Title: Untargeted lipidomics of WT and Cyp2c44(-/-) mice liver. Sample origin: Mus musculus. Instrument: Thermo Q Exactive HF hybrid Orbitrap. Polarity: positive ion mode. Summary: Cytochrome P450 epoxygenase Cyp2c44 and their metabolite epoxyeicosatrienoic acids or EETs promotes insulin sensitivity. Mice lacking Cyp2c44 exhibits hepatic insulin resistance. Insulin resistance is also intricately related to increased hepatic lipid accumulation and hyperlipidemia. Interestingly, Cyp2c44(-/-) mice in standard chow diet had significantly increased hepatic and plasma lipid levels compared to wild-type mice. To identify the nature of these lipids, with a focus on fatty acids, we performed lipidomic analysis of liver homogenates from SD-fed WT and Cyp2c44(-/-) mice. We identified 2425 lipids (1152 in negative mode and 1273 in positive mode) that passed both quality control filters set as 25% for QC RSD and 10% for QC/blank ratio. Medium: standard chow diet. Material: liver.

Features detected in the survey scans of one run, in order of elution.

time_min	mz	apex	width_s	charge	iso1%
9.56	268.1276	5.5e6	7	-	-
9.56	270.3227	5.0e6	6	-	-
9.56	268.1362	5.0e6	6	-	-
9.56	270.3316	4.7e6	7	1	25
9.56	793.6879	3.8e6	4	1	51
9.56	652.6245	3.2e6	4	1	43
9.56	270.3107	2.6e6	4	-	-
9.56	200.1509	1.5e6	4	-	-
9.56	254.2029	1.0e6	4	-	-
9.56	635.5981	1.0e6	4	-	-
9.58	736.6463	6.5e6	5	1	58
9.58	269.1942	4.3e6	6	-	-
9.58	269.1492	4.1e6	4	-	-
9.58	203.4109	3.0e6	4	-	-
9.58	203.4169	1.9e6	4	-	-
9.58	535.3774	1.6e6	4	-	-
9.58	603.4404	1.4e6	4	-	-
9.58	676.6619	1.4e6	5	-	-
9.58	710.6304	1.3e6	4	-	-
9.58	842.6679	1.2e6	4	-	-
9.58	645.4883	1.2e6	4	-	-
9.58	855.6882	1.1e6	4	-	-
9.58	399.2527	1.0e6	4	-	-
9.58	806.6889	9.5e5	5	1	46
9.60	1445.2644	6.7e6	4	1	110
9.60	1493.0185	6.3e6	5	1	100
9.60	914.7819	5.2e6	6	1	71
9.60	663.5723	4.5e6	4	-	-
9.60	774.6620	2.4e6	4	1	67
9.60	862.7524	2.3e6	6	1	58
9.60	638.6453	1.7e6	4	-	-
9.60	295.2268	1.6e6	4	-	-
9.60	918.9242	1.4e6	4	1	53
9.60	884.7364	1.4e6	7	-	-
9.60	860.8812	1.2e6	6	1	50
9.60	844.6747	9.3e5	4	-	-
9.61	762.6619	9.1e6	5	1	55
9.61	938.7823	5.1e6	7	1	53
9.61	1018.7857	4.0e6	4	1	71
9.61	980.7697	3.0e6	6	1	69
9.61	910.7516	2.8e6	4	-	-
9.61	893.7962	2.2e6	7	1	32
9.61	918.8112	1.9e6	4	-	-
9.61	866.7780	1.4e6	6	1	51
9.61	820.8498	1.4e6	5	-	-
9.61	383.3306	1.3e6	5	-	-
9.61	1526.3482	1.1e6	4	-	-
9.61	967.8154	9.6e5	16	-	-
9.61	235.6844	9.4e5	6	-	-
9.62	1443.0027	4.9e6	5	1	86
9.62	750.6617	3.3e6	5	1	55
9.62	928.7408	1.7e6	5	1	66
9.62	1044.8004	1.5e6	4	1	88
9.64	1451.9902	3.8e6	4	1	103
9.64	874.7266	3.1e6	4	1	56
9.64	790.8393	2.8e6	7	1	51
9.64	724.6460	2.8e6	5	1	45
9.64	826.6969	1.7e6	6	1	66
9.64	539.4803	9.4e5	5	-	-
9.64	1416.9855	9.2e5	4	1	111
9.65	653.6639	7.3e6	3	1	22
9.65	601.5189	5.8e6	5	1	43
9.65	878.7255	5.5e6	5	1	60
9.65	203.1792	3.2e6	5	-	-
9.65	646.6503	2.7e6	5	1	63
9.65	851.6934	2.0e6	4	-	-
9.65	627.5361	1.3e6	6	1	46
9.65	1478.0040	1.1e6	4	1	86
9.65	838.7313	9.9e5	3	-	-
9.67	1020.8009	9.5e6	5	1	71
9.67	954.7548	4.9e6	5	1	71
9.67	930.7552	4.3e6	9	1	65
9.67	904.7416	4.1e6	7	1	65
9.67	680.6557	3.5e6	4	1	56
9.67	696.6507	2.0e6	4	1	51
9.67	722.6664	1.7e6	6	1	48
9.67	555.4410	1.2e6	10	-	-
9.67	1521.0490	1.2e6	4	-	-
9.69	610.6141	5.4e6	5	1	41
9.69	654.6399	4.7e6	5	1	48
9.69	828.7099	3.3e6	9	1	64
9.69	539.4452	3.0e6	24	1	42
9.69	942.7997	2.9e6	6	1	40
9.69	852.7087	2.5e6	8	1	78
9.69	776.6777	2.4e6	8	1	52
9.69	637.6115	2.0e6	4	-	-
9.69	543.4669	1.9e6	14	-	-
9.69	430.3754	1.8e6	22	-	-
9.69	941.7978	1.5e6	11	-	-
9.69	911.7537	1.5e6	6	-	-
9.69	445.3670	1.1e6	22	-	-
9.69	790.5386	1.1e6	8	-	-
9.69	911.8911	9.6e5	5	-	-
9.69	1046.8167	9.2e5	5	-	-
9.70	916.7961	8.1e6	6	1	61
9.70	738.6615	7.5e6	4	1	50
9.70	864.7676	3.7e6	8	1	54
9.70	802.6932	3.2e6	8	1	72
9.70	902.9314	3.1e6	5	1	55
9.70	834.7199	2.9e6	4	1	43
9.70	229.6845	2.3e6	7	-	-
9.70	636.6656	1.9e6	5	-	-
9.70	888.9136	1.8e6	5	1	73
9.70	229.6919	1.7e6	7	-	-
9.70	229.9353	1.6e6	7	-	-
9.70	497.4704	1.5e6	4	-	-
9.70	223.1809	1.1e6	6	-	-
9.70	229.9426	1.0e6	7	-	-
9.72	912.7676	7.0e6	6	1	56
9.72	956.7692	4.8e6	9	1	72
9.72	236.1881	4.2e6	4	-	-
9.72	860.7377	3.6e6	5	1	53
9.72	236.1959	2.9e6	4	-	-
9.72	236.4390	2.8e6	4	-	-
9.72	236.4467	1.9e6	4	-	-
9.72	628.6234	1.8e6	3	-	-
9.72	793.7004	1.6e6	5	-	-
9.72	960.9742	1.3e6	7	1	79
9.74	553.4964	4.7e6	4	1	42
9.74	201.1634	3.8e6	4	-	-
9.74	213.1635	3.5e6	5	-	-
9.74	678.6766	2.3e6	5	1	50
9.74	242.1880	1.7e6	8	-	-
9.74	821.7191	1.6e6	4	-	-
9.74	552.4870	1.3e6	8	-	-
9.74	227.1791	1.3e6	6	-	-
9.74	242.1959	1.3e6	8	-	-
9.74	242.4390	1.3e6	7	-	-
9.74	862.8953	1.0e6	6	-	-
9.75	1498.0532	7.9e6	5	1	47
9.75	1445.0176	4.0e6	5	1	75
9.75	1351.3687	1.5e6	4	1	111
9.75	551.4818	1.5e6	10	-	-
9.75	1455.0063	1.3e6	12	-	-
9.77	285.2211	8.2e6	6	1	21
9.77	1022.8165	6.3e6	6	1	77
9.77	854.7258	6.0e6	9	1	57
9.77	778.6930	5.0e6	5	1	57
9.77	752.6760	2.0e6	4	-	-
9.77	217.1809	1.3e6	7	-	-
9.77	217.1874	1.0e6	7	-	-
9.78	883.7615	8.0e6	10	-	-
9.78	804.7096	5.9e6	6	1	59
9.78	429.3721	5.7e6	22	-	-
9.78	832.8866	5.1e6	5	1	60
9.78	203.1792	4.4e6	4	-	-
9.78	918.8090	3.9e6	4	-	-
9.78	958.7823	3.8e6	6	1	64
9.78	964.7977	2.9e6	4	1	66
9.78	982.7823	2.2e6	9	1	92
9.78	242.6916	1.5e6	5	-	-
9.78	242.9429	1.0e6	4	-	-
9.78	242.6993	9.5e5	6	-	-
9.80	892.7975	7.6e6	4	1	60
9.80	223.6846	3.5e6	8	-	-
9.80	369.3512	2.5e6	4	-	-
9.80	223.6916	2.4e6	8	-	-
9.80	223.9354	2.2e6	7	-	-
9.80	930.9620	2.0e6	6	1	71
9.80	223.9424	1.5e6	8	-	-
9.80	635.5416	1.3e6	4	-	-
9.80	362.2169	1.2e6	16	-	-
9.80	708.6867	1.2e6	4	-	-
9.80	867.7849	1.0e6	7	-	-
9.81	303.2316	6.4e6	8	1	25
9.81	944.9735	2.5e6	4	1	76
9.81	569.4930	2.3e6	18	1	45
9.81	300.9888	2.2e6	19	-	-
9.81	901.4588	9.4e5	4	-	-
9.83	766.6941	5.7e6	5	1	62
9.83	752.6336	4.5e6	4	-	-
9.83	862.7540	3.4e6	6	1	62
9.83	236.6917	3.2e6	5	-	-
9.83	821.7318	2.5e6	6	-	-
9.83	236.6995	2.2e6	5	-	-
9.83	236.9428	2.1e6	5	-	-
9.83	947.9018	1.8e6	5	-	-
9.83	236.9503	1.5e6	5	-	-
9.83	1448.0313	1.4e6	8	-	-
9.83	939.5675	1.4e6	4	-	-
9.83	211.1809	9.6e5	6	-	-
9.84	230.1884	7.9e6	6	-	-
9.84	230.1957	5.6e6	6	-	-
9.84	230.4391	5.2e6	6	-	-
9.84	230.4465	3.5e6	6	-	-
9.84	921.2912	2.9e6	7	-	-
9.84	913.8926	2.5e6	6	1	71
9.84	927.7296	2.4e6	6	1	66
9.86	888.7678	5.8e6	7	1	58
9.86	638.6439	3.5e6	4	1	51
9.86	217.6915	2.2e6	7	-	-
9.86	217.9423	1.3e6	8	-	-
9.86	871.2366	9.6e5	5	-	-
9.86	879.7436	9.2e5	8	-	-
9.88	1024.8332	3.4e6	6	1	69
9.88	217.6846	2.9e6	7	-	-
9.88	217.9356	1.8e6	7	-	-
9.88	915.8778	1.7e6	5	-	-
9.88	768.5538	1.5e6	6	1	58
9.88	877.1530	1.4e6	7	-	-
9.89	806.7252	9.5e6	4	1	49
9.89	230.6916	5.2e6	6	-	-
9.89	960.7996	4.6e6	4	1	76
9.89	230.6990	3.3e6	6	-	-
9.89	230.9429	3.3e6	9	-	-
9.89	874.9352	2.6e6	4	-	-
9.89	230.9503	2.2e6	9	-	-
9.89	890.1542	1.5e6	8	-	-
9.89	903.4650	1.5e6	4	-	-
9.89	237.1953	1.1e6	15	-	-
9.91	224.1885	7.8e6	4	-	-
9.91	224.1956	5.1e6	4	-	-
9.91	224.4393	5.0e6	4	-	-
9.91	224.4464	3.3e6	4	-	-
9.91	779.6936	2.5e6	6	-	-
9.91	780.7041	2.3e6	5	1	51
9.91	973.0010	1.3e6	4	-	-
9.93	881.7586	1.1e6	7	-	-
9.94	224.6920	4.8e6	9	-	-
9.94	224.6991	3.4e6	9	-	-
9.94	224.9430	2.8e6	8	-	-
9.94	224.9502	1.8e6	9	-	-
9.94	211.9357	1.0e6	5	-	-
9.96	794.7253	9.0e6	6	1	54
9.96	218.1887	8.8e6	5	-	-
9.96	218.1955	6.2e6	5	-	-
9.96	218.4394	5.2e6	5	-	-
9.96	218.4463	3.7e6	5	-	-
9.96	211.6847	1.6e6	5	-	-
9.96	599.5034	1.5e6	6	-	-
9.96	873.9317	1.4e6	4	-	-
9.96	1077.9312	1.1e6	4	1	95
9.96	211.6911	1.1e6	5	-	-
9.98	1051.9149	3.2e6	5	1	96
9.98	300.9942	1.9e6	6	-	-
9.98	855.7473	1.7e6	5	-	-
9.98	877.7847	1.4e6	5	-	-
9.99	1025.8983	6.8e6	4	1	56
9.99	1026.8480	1.8e6	5	1	43
10.01	207.1740	6.0e6	5	1	14
10.01	808.7410	5.3e6	3	-	-
10.01	962.8159	4.9e6	4	1	64
10.01	231.1957	4.0e6	4	-	-
10.01	231.2032	2.6e6	5	-	-
10.01	1295.0720	2.6e6	4	1	77
10.01	231.4468	2.3e6	5	-	-
10.01	235.2055	2.2e6	5	-	-
10.01	231.4541	1.7e6	4	-	-
10.01	1322.0869	1.2e6	6	-	-
10.01	237.6995	9.7e5	6	-	-
10.03	1002.8471	3.1e6	6	1	65
10.03	965.8311	1.4e6	4	-	-
10.04	225.1959	5.4e6	6	-	-
10.04	225.2031	3.7e6	5	-	-
10.04	225.4469	3.3e6	8	-	-
10.04	225.4540	2.4e6	4	-	-
10.04	1039.9169	2.1e6	4	-	-
10.04	907.5330	1.5e6	8	-	-
10.06	800.7483	1.8e6	6	1	47
10.06	857.7591	1.6e6	8	-	-
10.08	218.9433	7.3e6	6	-	-
10.08	218.6994	6.8e6	6	-	-
10.08	218.9501	4.3e6	6	-	-
10.08	1079.9425	3.6e6	6	1	64
10.08	601.5179	3.0e6	6	1	41
10.08	774.7316	1.5e6	4	-	-
10.09	868.4178	3.8e6	6	-	-
10.09	575.5026	3.6e6	6	1	42
10.09	881.2274	3.6e6	8	1	52
10.09	212.1887	3.0e6	6	-	-
10.09	874.2960	2.9e6	7	3	89
10.09	212.1952	2.4e6	6	-	-
10.09	212.4395	1.8e6	5	-	-
10.11	796.7414	7.7e6	4	1	51
10.11	1297.0819	1.6e6	5	1	97
10.11	212.4460	1.4e6	5	-	-
10.13	939.8227	4.4e6	4	-	-
10.13	964.8311	4.3e6	4	1	62
10.13	886.8601	4.3e6	4	1	70
10.13	549.4658	3.2e6	3	1	42
10.13	909.8127	3.0e6	3	-	-
10.13	231.6999	2.1e6	5	-	-
10.13	896.7712	2.0e6	5	-	-
10.13	912.8765	2.0e6	4	-	-
10.13	793.6887	1.8e6	5	-	-
10.13	231.7072	1.3e6	4	-	-
10.13	231.9580	9.4e5	4	-	-
10.14	940.8285	5.1e6	5	1	60
10.14	860.8458	4.2e6	4	1	66
10.14	810.7554	3.9e6	4	-	-
10.14	1067.9438	3.8e6	4	1	80
10.14	1004.8665	3.5e6	5	1	82
10.14	882.7941	2.9e6	4	-	-
10.14	966.8479	2.7e6	4	-	-
10.14	804.7819	1.3e6	5	-	-
10.14	832.7765	1.3e6	4	-	-
10.14	232.2032	1.2e6	4	-	-
10.16	778.7650	9.5e6	5	1	54
10.16	225.7000	4.6e6	6	-	-
10.16	225.7071	3.0e6	6	-	-
10.16	225.9508	2.8e6	6	-	-
10.16	225.9580	2.0e6	6	-	-
10.16	761.7400	1.4e6	5	-	-
10.18	906.8294	5.4e6	5	-	-
10.18	603.5336	4.6e6	6	1	45
10.18	1549.3809	3.5e6	4	1	104
10.18	876.3293	2.8e6	4	3	88
10.18	1576.4047	9.7e5	4	-	-
10.19	219.1965	9.3e6	6	-	-
10.19	577.5179	7.3e6	6	1	40
10.19	219.2033	6.8e6	6	-	-
10.19	219.4472	5.6e6	6	-	-
10.19	1081.9648	5.0e6	6	1	75
10.19	219.4541	4.0e6	6	-	-
10.19	870.4127	3.9e6	6	-	-
10.19	883.2659	3.7e6	6	1	59
10.19	871.4017	2.3e6	6	-	-
10.19	752.7523	2.0e6	5	1	44
10.19	802.7678	1.9e6	4	-	-
10.19	877.3346	1.7e6	5	-	-
10.19	1523.3639	1.4e6	4	-	-
10.21	750.7356	4.2e6	3	1	48
10.21	212.6926	3.3e6	6	2	20
10.21	870.3595	2.8e6	5	-	-
10.21	212.6991	2.5e6	5	-	-
10.21	212.9434	1.9e6	5	-	-
10.21	212.9499	1.4e6	5	-	-
10.23	690.6194	8.5e6	6	1	51
10.23	980.8617	6.3e6	14	1	61
10.23	942.8477	5.0e6	6	1	64
10.23	1525.3802	3.9e6	5	-	-
10.23	884.8060	2.6e6	6	1	85
10.23	551.5021	2.1e6	6	1	46
10.23	1113.9030	1.6e6	4	-	-
10.24	888.8753	7.7e6	5	1	69
10.24	936.8404	6.7e6	5	1	66
10.24	429.3722	4.0e6	23	-	-
10.24	914.8890	2.8e6	5	1	70
10.24	966.8490	2.0e6	4	1	66
10.24	962.8537	1.8e6	4	-	-
10.24	222.7003	1.1e6	4	-	-
10.24	1001.0719	1.0e6	10	1	61
10.24	766.7665	9.3e5	4	-	-
10.26	808.7749	5.4e6	5	1	52
10.26	910.8249	5.3e6	5	1	59
10.26	806.7983	4.5e6	5	1	56
10.26	1341.2159	3.5e6	4	1	82
10.26	1098.9428	2.6e6	12	-	-
10.26	551.4811	2.2e6	5	1	29
10.26	791.6704	9.8e5	5	-	-
10.27	692.6346	8.2e6	5	1	51
10.27	1553.4145	7.0e6	4	1	115
10.27	1006.8784	4.1e6	5	1	81
10.27	1579.4265	1.8e6	4	1	111
10.27	232.7077	1.5e6	4	-	-
10.27	968.8645	1.4e6	7	1	69
10.27	763.7528	1.3e6	4	1	58
10.29	1527.3981	5.8e6	4	1	108
10.29	780.7808	5.7e6	5	1	63
10.29	912.8387	5.1e6	8	1	64
10.29	226.2041	4.7e6	5	-	-
10.29	226.2112	3.2e6	4	-	-
10.29	226.4548	2.9e6	5	-	-
10.29	605.5492	2.9e6	5	1	37
10.29	226.4620	2.0e6	5	-	-
10.29	813.6882	1.0e6	114	1	64
10.31	219.7004	3.9e6	5	2	18
10.31	219.7072	2.9e6	7	-	-
10.31	219.9512	2.4e6	5	-	-
10.31	804.7833	2.4e6	5	1	52
10.31	219.9580	1.8e6	4	-	-
10.31	898.0830	1.4e6	5	-	-
10.31	911.6612	1.3e6	5	-	-
10.31	1502.3874	1.3e6	4	-	-
10.31	885.2986	1.1e6	9	-	-
10.32	778.7660	5.3e6	5	1	55
10.32	579.5341	1.8e6	5	-	-
10.32	1008.8947	1.8e6	12	1	63
10.32	848.8097	1.7e6	5	1	62
10.32	970.8795	1.7e6	6	1	71
10.32	822.7912	1.4e6	5	1	67
10.32	604.6028	1.2e6	10	-	-
10.32	830.8005	1.0e6	5	-	-
10.34	944.8641	7.8e6	5	1	69
10.34	982.8788	6.4e6	9	1	67
10.34	916.9077	2.8e6	5	1	75
10.34	990.8844	2.0e6	5	1	70
10.34	1279.1827	1.2e6	6	1	88
10.36	914.8552	8.2e6	5	1	65
10.36	964.8691	6.7e6	5	1	70
10.36	1082.9473	5.2e6	9	1	83
10.36	1099.9434	2.2e6	12	1	50
10.36	1067.9275	1.1e6	12	-	-
10.37	866.8185	8.9e6	4	1	62
10.37	563.5398	5.8e6	4	1	47
10.37	938.8540	5.7e6	10	1	70
10.37	285.2211	4.5e6	17	1	23
10.37	589.5553	2.2e6	3	-	-
10.37	845.7960	1.5e6	3	1	70
10.37	1034.9127	9.5e5	7	1	86
